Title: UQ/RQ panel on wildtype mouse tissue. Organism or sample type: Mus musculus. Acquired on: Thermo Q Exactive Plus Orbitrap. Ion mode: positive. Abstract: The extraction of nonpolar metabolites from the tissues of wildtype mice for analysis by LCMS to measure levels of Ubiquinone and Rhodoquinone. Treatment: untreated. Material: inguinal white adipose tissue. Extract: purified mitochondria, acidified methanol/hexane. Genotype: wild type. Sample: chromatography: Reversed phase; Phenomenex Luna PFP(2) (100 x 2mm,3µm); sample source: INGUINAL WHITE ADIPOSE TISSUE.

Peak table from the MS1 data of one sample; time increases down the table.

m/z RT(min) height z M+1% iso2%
846.6 2.90 1.4e4 - - -
928.8 2.90 2.6e4 - - -
605.5 2.90 1.6e4 - - -
766.6 2.91 2.9e4 - - -
815.7 2.91 1.5e4 - - -
760.6 2.92 9.0e4 1 46 -
744.6 2.92 5.5e4 - - -
928.8 2.92 2.6e4 - - -
678.5 2.92 1.6e4 - - -
760.6 2.93 8.7e4 - - -
834.6 2.94 6.3e4 - - -
605.5 2.95 1.9e4 - - -
603.5 2.95 1.5e4 - - -
605.5 2.96 1.7e4 - - -
928.8 2.97 2.6e4 - - -
603.5 2.97 1.5e4 1 39 -
834.6 2.98 6.2e4 - - -
758.6 2.98 5.2e4 - - -
928.8 2.99 2.7e4 - - -
815.7 3.00 1.7e4 - - -
760.6 3.00 8.8e4 - - -
815.7 3.09 1.7e4 - - -
834.6 3.12 6.0e4 - - -
744.6 3.12 5.3e4 - - -
603.5 3.12 1.5e4 - - -
758.6 3.17 4.5e4 - - -
761.6 3.21 4.5e4 - - -
610.2 3.24 1.9e4 - - -
664.5 3.25 7.2e4 - - -
603.5 3.25 2.1e4 - - -
760.6 3.28 9.0e4 - - -
760.6 3.35 9.4e4 - - -
625.4 3.36 1.4e4 - - -
603.5 3.38 1.4e4 1 34 -
758.6 3.43 4.6e4 - - -
834.6 3.46 5.8e4 - - -
815.7 3.47 1.6e4 - - -
761.6 3.48 4.5e4 - - -
603.5 3.52 1.6e4 - - -
758.6 3.55 4.1e4 - - -
605.5 3.58 1.7e4 - - -
758.2 3.60 3.5e4 - - -
815.7 3.60 1.5e4 - - -
605.5 3.64 1.9e4 - - -
815.7 3.68 1.6e4 - - -
620.4 3.75 2.7e4 - - -
815.7 3.78 1.7e4 - - -
702.5 3.80 1.5e4 - - -
734.6 3.81 6.1e4 - - -
681.5 3.81 1.6e4 - - -
758.6 3.82 5.4e4 - - -
744.6 3.84 6.3e4 - - -
846.6 3.84 1.7e4 - - -
834.6 3.85 8.5e4 - - -
734.6 3.85 7.7e4 1 36 -
605.5 3.85 2.2e4 - - -
720.6 3.85 1.4e4 - - -
664.5 3.86 7.8e4 - - -
766.6 3.86 3.8e4 - - -
702.5 3.86 2.1e4 - - -
835.6 3.88 9.2e4 - - -
620.4 3.88 3.0e4 - - -
886.8 3.88 2.2e4 - - -
627.5 3.88 1.8e4 - - -
672.5 3.88 1.6e4 - - -
808.6 3.89 8.5e4 - - -
680.5 3.89 4.0e4 1 54 -
787.6 3.89 2.7e4 - - -
784.6 3.91 9.8e4 1 41 -
872.7 3.91 8.1e4 1 53 -
900.7 3.91 7.4e4 1 57 -
675.6 3.91 5.0e4 1 43 -
756.6 3.91 4.2e4 1 43 -
886.8 3.91 3.6e4 1 68 -
926.8 3.91 3.2e4 1 55 -
815.7 3.91 3.1e4 1 58 -
903.8 3.91 2.8e4 - - -
870.7 3.91 2.7e4 - - -
828.5 3.91 2.5e4 1 44 -
950.8 3.91 2.4e4 1 63 -
830.6 3.91 2.4e4 - - -
894.7 3.91 2.1e4 - - -
833.6 3.91 1.9e4 - - -
804.6 3.91 1.5e4 - - -
860.7 3.91 1.4e4 - - -
788.6 3.92 8.1e4 1 53 -
929.8 3.92 7.2e4 1 34 -
954.8 3.92 5.4e4 1 64 -
809.6 3.92 5.2e4 - - -
792.6 3.92 4.4e4 - - -
856.6 3.92 4.3e4 1 59 18
732.6 3.92 3.9e4 - - -
787.6 3.92 3.1e4 - - -
614.5 3.92 1.9e4 1 42 -
813.7 3.92 1.8e4 - - -
846.6 3.92 1.5e4 - - -
664.5 3.93 8.9e4 - - -
766.5 3.93 5.6e4 - - -
600.5 3.93 2.5e4 1 31 23
672.5 3.95 3.1e4 - - -
627.5 3.96 1.9e4 - - -
790.6 3.97 4.6e4 - - -
794.6 3.97 2.7e4 - - -
703.5 3.97 2.1e4 - - -
634.5 3.98 5.4e4 - - -
605.6 3.98 3.4e4 - - -
837.5 3.98 2.9e4 - - -
648.5 3.98 2.3e4 - - -
681.5 3.98 2.1e4 - - -
628.5 3.99 4.4e4 - - -
644.5 3.99 3.8e4 - - -
954.8 4.00 4.9e4 - - -
791.6 4.00 2.6e4 - - -
619.4 4.00 2.4e4 - - -
796.5 4.00 2.1e4 1 61 -
752.5 4.01 7.6e4 1 50 -
900.7 4.01 5.8e4 - - -
768.6 4.01 5.6e4 1 47 -
776.6 4.01 4.3e4 1 55 -
600.5 4.01 3.9e4 - - -
686.5 4.01 2.9e4 - - -
656.5 4.01 2.2e4 - - -
607.0 4.01 1.7e4 - - -
902.8 4.02 5.2e4 - - -
716.6 4.02 3.6e4 - - -
700.6 4.02 2.3e4 - - -
725.5 4.02 1.7e4 - - -
954.8 4.03 4.5e4 - - -
732.6 4.03 3.4e4 - - -
767.6 4.03 3.1e4 - - -
692.4 4.03 2.5e4 - - -
774.6 4.03 2.3e4 1 45 -
731.6 4.03 1.7e4 - - -
669.3 4.03 1.6e4 - - -
610.6 4.04 5.5e4 1 42 -
685.4 4.04 4.0e4 - - -
807.6 4.04 3.8e4 - - -
750.5 4.04 2.8e4 - - -
645.5 4.04 2.6e4 - - -
718.5 4.04 2.0e4 - - -
706.5 4.05 3.8e4 - - -
688.5 4.06 6.6e4 - - -
658.5 4.06 4.2e4 1 52 -
700.6 4.06 3.6e4 - - -
733.6 4.06 2.2e4 - - -
670.5 4.06 2.1e4 - - -
640.5 4.06 2.0e4 - - -
698.5 4.06 1.6e4 - - -
628.5 4.07 7.5e4 - - -
614.5 4.07 5.9e4 1 39 -
613.5 4.07 1.8e4 - - -
864.5 4.07 1.7e4 1 65 -
600.5 4.08 5.8e4 1 49 -
702.5 4.08 5.4e4 1 60 -
621.4 4.08 4.2e4 - - -
746.6 4.08 3.6e4 - - -
611.6 4.08 3.1e4 - - -
728.6 4.08 2.7e4 - - -
938.5 4.08 2.0e4 - - -
684.6 4.08 1.9e4 - - -
896.7 4.08 1.6e4 - - -
815.5 4.08 1.5e4 - - -
719.5 4.08 1.4e4 - - -
716.5 4.09 6.3e4 1 47 -
732.6 4.09 4.3e4 - - -
678.0 4.09 3.7e4 - - -
611.2 4.09 3.5e4 1 52 -
772.6 4.09 2.4e4 - - -
656.2 4.09 2.1e4 1 51 -
822.6 4.09 1.6e4 - - -
669.4 4.09 1.4e4 - - -
840.5 4.10 9.2e4 1 64 29
635.5 4.10 7.0e4 1 36 -
686.4 4.10 5.9e4 1 55 -
818.5 4.10 5.0e4 1 29 -
629.5 4.10 3.4e4 - - -
833.4 4.10 3.3e4 - - -
654.5 4.10 2.4e4 - - -
816.6 4.10 2.1e4 - - -
802.6 4.10 1.7e4 - - -
690.4 4.10 1.5e4 - - -
683.5 4.10 1.5e4 - - -
817.5 4.11 8.5e4 1 33 17
685.4 4.11 7.6e4 - - -
658.5 4.11 6.5e4 1 59 -
700.5 4.11 5.2e4 - - -
656.5 4.11 4.4e4 1 42 -
908.5 4.11 3.1e4 - - -
604.4 4.11 2.7e4 - - -
820.5 4.11 2.1e4 1 51 -
691.5 4.11 1.5e4 - - -
912.6 4.12 9.4e4 - - -
716.6 4.12 8.3e4 - - -
906.6 4.12 7.1e4 - - -
600.5 4.12 6.4e4 - - -
612.5 4.12 5.1e4 1 36 -
878.5 4.12 4.9e4 1 52 27
620.0 4.12 4.1e4 - - -
611.6 4.12 3.4e4 - - -
731.5 4.12 3.3e4 - - -
